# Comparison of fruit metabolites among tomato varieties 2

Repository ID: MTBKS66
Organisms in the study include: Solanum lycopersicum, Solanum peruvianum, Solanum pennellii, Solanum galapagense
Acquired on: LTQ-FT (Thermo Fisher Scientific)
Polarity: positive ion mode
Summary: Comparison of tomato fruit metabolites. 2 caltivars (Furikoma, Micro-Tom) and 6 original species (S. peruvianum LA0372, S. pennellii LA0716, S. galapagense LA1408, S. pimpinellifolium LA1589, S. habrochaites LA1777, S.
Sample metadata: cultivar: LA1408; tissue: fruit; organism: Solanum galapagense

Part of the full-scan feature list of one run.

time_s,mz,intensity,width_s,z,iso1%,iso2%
2098,610.303,5.5e3,12,-,-,-
2100,309.998,1.9e4,36,-,-,-
2100,143.118,1.2e4,65,-,-,-
2100,540.955,6.5e3,20,-,-,-
2102,142.098,3.4e4,12,-,-,-
2102,382.029,1.5e4,12,-,-,-
2102,607.266,1.2e4,79,-,-,-
2102,783.605,9.9e3,51,1,54,-
2103,782.540,2.7e4,21,-,-,-
2103,271.188,1.4e4,38,-,-,-
2103,781.541,1.3e4,54,-,-,-
2105,540.622,8.6e3,34,-,-,-
2107,377.042,8.3e4,60,-,-,-
2107,254.089,7.9e3,16,-,-,-
2107,810.450,6.8e3,38,-,-,-
2107,612.209,6.4e3,13,-,-,-
2108,654.334,2.0e4,8,-,-,-
2108,782.504,6.7e3,20,-,-,-
2110,224.186,1.1e4,20,-,-,-
2111,142.098,3.8e4,20,-,-,-
2111,610.214,1.0e4,13,-,-,-
2113,376.023,5.5e3,26,-,-,-
2115,266.233,6.3e4,54,-,-,-
2115,435.251,1.5e4,8,-,-,-
2116,470.351,5.1e3,15,-,-,-
2120,476.278,4.1e4,8,-,-,-
2120,249.202,5.5e3,15,-,-,-
2121,309.998,1.7e4,34,-,-,-
2121,376.050,5.7e3,15,-,-,-
2123,249.206,4.9e4,31,-,-,-
2123,381.036,2.2e4,10,-,-,-
2123,273.076,1.8e4,36,-,-,-
2123,540.604,1.3e4,30,3,123,-
2123,609.240,1.0e4,59,-,-,-
2123,280.249,6.1e3,10,-,-,-
2125,810.398,2.9e4,51,1,48,-
2125,379.030,6.2e3,13,-,-,-
2128,371.327,2.1e4,11,-,-,-
2128,377.030,7.3e3,15,-,-,-
2131,308.001,1.8e4,42,-,-,-
